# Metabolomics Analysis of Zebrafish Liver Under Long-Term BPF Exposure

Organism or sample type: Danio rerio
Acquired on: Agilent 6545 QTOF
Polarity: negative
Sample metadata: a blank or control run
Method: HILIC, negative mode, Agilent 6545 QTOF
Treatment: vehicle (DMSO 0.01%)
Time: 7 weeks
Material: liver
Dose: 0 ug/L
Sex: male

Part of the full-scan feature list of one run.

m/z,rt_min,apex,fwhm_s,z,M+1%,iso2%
229.0,5.02,7.5e2,15,-,-,-
134.9,5.02,7.4e2,7,-,-,-
132.9,5.02,6.1e2,8,-,-,-
132.0,5.02,4.9e2,14,-,-,-
212.0,5.03,2.4e3,3,-,-,-
138.0,5.03,2.3e3,4,-,-,-
131.0,5.03,5.6e2,11,-,-,-
134.9,5.03,5.4e2,8,-,-,-
199.8,5.03,5.0e2,4,-,-,-
208.9,5.07,7.1e3,15,1,10,-
210.9,5.07,3.0e3,15,-,-,-
212.0,5.07,2.6e3,10,-,-,-
149.0,5.07,4.7e2,7,-,-,-
138.0,5.08,3.2e3,8,-,-,-
286.9,5.08,9.0e2,16,-,-,-
215.0,5.08,6.2e2,22,-,-,-
346.9,5.08,5.9e2,13,-,-,-
125.9,5.08,5.5e2,21,-,-,-
288.9,5.08,4.3e2,13,-,-,-
179.1,5.10,1.4e3,10,-,-,-
167.0,5.12,5.9e2,12,-,-,-
312.0,5.15,7.0e2,13,-,-,-
135.0,5.17,5.3e3,9,-,-,-
309.0,5.17,5.1e2,9,-,-,-
115.1,5.18,4.5e2,21,-,-,-
345.0,5.20,4.7e2,6,-,-,-
337.9,5.22,1.2e3,95,-,-,-
174.0,5.23,4.6e2,27,-,-,-
310.1,5.25,1.4e3,8,1,35,-
132.0,5.25,5.7e2,11,-,-,-
293.2,5.25,4.4e2,52,-,-,-
173.0,5.28,6.5e3,26,1,10,-
179.1,5.30,1.3e3,10,-,-,-
305.0,5.30,6.6e2,7,-,-,-
131.0,5.30,6.1e2,7,-,-,-
88.0,5.30,4.8e2,7,-,-,-
165.0,5.30,4.3e2,11,-,-,-
336.9,5.32,6.6e2,26,-,-,-
339.9,5.32,5.4e2,82,-,-,-
173.1,5.33,5.0e2,16,-,-,-
232.9,5.35,1.1e3,28,-,-,-
175.0,5.35,6.1e2,27,-,-,-
173.0,5.37,6.6e3,27,-,-,-
180.1,5.37,1.8e3,8,-,-,-
354.0,5.37,1.1e3,9,-,-,-
273.1,5.38,4.5e2,5,-,-,-
96.0,5.40,8.6e2,67,-,-,-
154.9,5.42,1.2e3,25,-,-,-
184.1,5.42,5.5e2,95,-,-,-
165.0,5.43,1.6e3,9,-,-,-
89.0,5.43,4.8e2,8,-,-,-
280.1,5.45,1.3e3,8,-,-,-
97.0,5.45,6.6e2,34,-,-,-
252.1,5.45,4.9e2,7,-,-,-
136.0,5.47,7.2e2,4,-,-,-
335.0,5.48,9.8e2,9,-,-,-
127.1,5.48,6.5e2,7,-,-,-
135.0,5.50,2.4e4,8,1,4,-
309.0,5.50,2.0e3,8,-,-,-
239.0,5.50,9.7e2,8,-,-,-
317.0,5.50,7.1e2,8,-,-,-
387.0,5.50,4.5e2,7,-,-,-
168.1,5.52,8.8e2,10,-,-,-
327.1,5.52,4.9e2,6,-,-,-
102.1,5.53,9.3e2,9,-,-,-
342.0,5.53,5.4e2,6,-,-,-
185.0,5.58,5.7e2,8,-,-,-
167.0,5.60,7.9e3,8,-,-,-
335.0,5.60,8.0e2,5,-,-,-
165.0,5.60,7.2e2,9,-,-,-
315.1,5.60,6.4e2,6,-,-,-
154.0,5.62,1.7e3,8,-,-,-
347.1,5.62,6.1e2,5,-,-,-
283.3,5.63,7.3e2,27,-,-,-
209.0,5.63,5.8e2,42,-,-,-
99.0,5.66,1.6e3,12,-,-,-
171.0,5.66,9.2e2,11,-,-,-
203.1,5.68,1.6e5,10,1,5,1
391.1,5.68,2.6e3,8,1,17,-
383.1,5.68,2.6e3,10,1,17,24
403.0,5.68,1.3e3,11,1,21,-
415.1,5.68,1.2e3,6,-,-,-
395.1,5.68,9.1e2,13,-,-,-
487.1,5.68,6.2e2,10,-,-,-
390.1,5.68,5.8e2,7,-,-,-
104.0,5.70,6.2e3,59,-,-,-
101.0,5.71,1.5e3,13,-,-,-
174.0,5.75,7.6e2,9,-,-,-
87.0,5.75,4.3e2,48,-,-,-
210.0,5.76,4.6e2,10,-,-,-
206.0,5.78,6.0e2,10,-,-,-
113.0,5.80,1.8e3,15,-,-,-
116.9,5.80,9.6e2,59,-,-,-
174.0,5.80,8.8e2,8,-,-,-
134.0,5.80,4.2e2,8,-,-,-
245.0,5.81,9.7e3,7,1,7,-
191.0,5.81,2.0e3,61,-,-,-
784.1,5.85,1.0e3,8,-,-,-
239.0,5.85,4.2e2,8,-,-,-
215.1,5.86,6.1e2,33,-,-,-
209.0,5.88,6.6e2,6,-,-,-
361.0,5.90,2.4e3,12,1,16,-
360.0,5.90,6.3e2,11,-,-,-
215.0,5.91,3.6e3,25,1,8,-
113.0,5.91,3.0e3,7,-,-,-
367.1,5.91,2.4e3,9,1,13,-
547.2,5.91,1.0e3,7,-,-,-
131.0,5.91,8.9e2,12,-,-,-
366.1,5.91,5.9e2,8,-,-,-
85.0,5.91,5.5e2,12,-,-,-
179.1,5.93,1.8e4,13,1,6,1
89.0,5.93,1.2e4,16,1,4,-
359.1,5.93,5.7e3,9,1,14,-
119.0,5.93,5.6e3,26,-,-,-
195.1,5.93,5.5e3,9,1,7,-
161.0,5.93,3.0e3,17,-,-,-
101.0,5.93,2.5e3,15,-,-,-
143.0,5.93,1.6e3,26,-,-,-
217.0,5.93,1.2e3,16,-,-,-
149.0,5.93,6.4e2,25,-,-,-
349.2,5.93,5.4e2,14,-,-,-
71.0,5.95,2.5e3,25,-,-,-
87.0,5.95,6.8e2,37,-,-,-
147.0,5.96,1.2e3,58,-,-,-
129.0,5.96,9.5e2,60,-,-,-
209.0,5.98,6.3e2,11,-,-,-
298.1,6.01,1.9e4,6,1,9,-
165.0,6.01,1.6e3,7,-,-,-
310.1,6.01,1.4e3,6,-,-,-
383.1,6.01,1.1e3,8,-,-,-
160.1,6.01,4.7e2,6,-,-,-
118.1,6.03,2.6e4,7,1,5,-
292.0,6.03,2.2e3,7,-,-,-
74.0,6.03,6.8e2,6,-,-,-
128.0,6.03,6.5e2,5,-,-,-
130.1,6.05,4.4e3,7,-,-,-
310.1,6.05,8.5e2,6,-,-,-
88.0,6.06,6.6e3,8,-,-,-
304.1,6.08,1.8e3,5,-,-,-
174.0,6.08,1.2e3,8,-,-,-
124.0,6.10,4.6e4,3,-,-,-
175.0,6.11,3.1e4,7,1,5,-
115.0,6.11,6.2e2,9,-,-,-
351.1,6.11,4.4e2,4,-,-,-
316.0,6.11,4.2e2,4,-,-,-
300.0,6.13,3.1e3,7,-,-,-
624.1,6.15,5.9e2,15,-,-,-
874.1,6.16,5.7e2,13,-,-,-
318.1,6.18,1.4e3,9,-,-,-
171.0,6.18,1.1e3,9,-,-,-
749.1,6.18,5.2e2,13,-,-,-
124.0,6.20,2.9e5,10,1,2,2
80.0,6.20,6.1e3,10,1,7,7
499.1,6.20,1.1e3,15,-,-,-
168.0,6.20,6.3e2,10,-,-,-
381.1,6.20,4.5e2,6,-,-,-
249.0,6.21,1.8e4,10,1,5,7
999.1,6.23,5.7e2,11,-,-,-
808.1,6.34,1.1e3,8,1,27,-
403.6,6.34,8.3e2,7,-,-,-
298.0,6.38,4.1e3,7,1,15,-
279.1,6.38,8.5e2,9,-,-,-
271.0,6.38,5.3e2,4,-,-,-
376.0,6.39,5.3e2,4,-,-,-
145.1,6.43,1.5e4,3,-,-,-
270.1,6.43,9.0e2,7,-,-,-
154.1,6.46,5.0e3,14,1,9,-
319.0,6.46,2.5e3,10,1,14,-
127.1,6.46,9.4e2,9,-,-,-
145.1,6.48,3.0e4,6,1,5,-
195.1,6.48,4.2e3,17,-,-,-
291.1,6.48,1.2e3,6,-,-,-
313.1,6.48,7.6e2,7,-,-,-
300.1,6.48,6.6e2,7,-,-,-
159.0,6.53,4.7e2,10,-,-,-
487.2,6.56,4.9e2,5,-,-,-
131.0,6.58,9.9e3,7,-,-,-
205.0,6.58,1.3e3,9,-,-,-
113.0,6.58,8.8e2,8,-,-,-
209.0,6.58,8.6e2,8,-,-,-
231.1,6.58,6.0e2,10,-,-,-
305.0,6.59,1.8e3,9,1,21,-
337.1,6.59,4.8e2,9,-,-,-
114.0,6.59,4.6e2,7,-,-,-
473.2,6.61,1.1e3,8,-,-,-
173.0,6.63,4.8e3,21,1,9,-
179.1,6.63,6.0e2,16,-,-,-
286.1,6.64,1.2e3,10,-,-,-
147.0,6.66,2.1e3,26,-,-,-
664.1,6.66,2.0e3,8,1,25,-
116.9,6.66,8.3e2,27,-,-,-
341.1,6.66,7.4e2,18,-,-,-
154.9,6.66,7.4e2,14,-,-,-
232.9,6.66,7.0e2,15,-,-,-
87.0,6.66,6.1e2,20,-,-,-
191.0,6.68,3.0e3,17,-,-,-
104.0,6.68,2.9e3,7,-,-,-
161.0,6.68,2.6e3,13,-,-,-
129.0,6.68,1.2e3,15,-,-,-
194.9,6.68,1.0e3,31,-,-,-
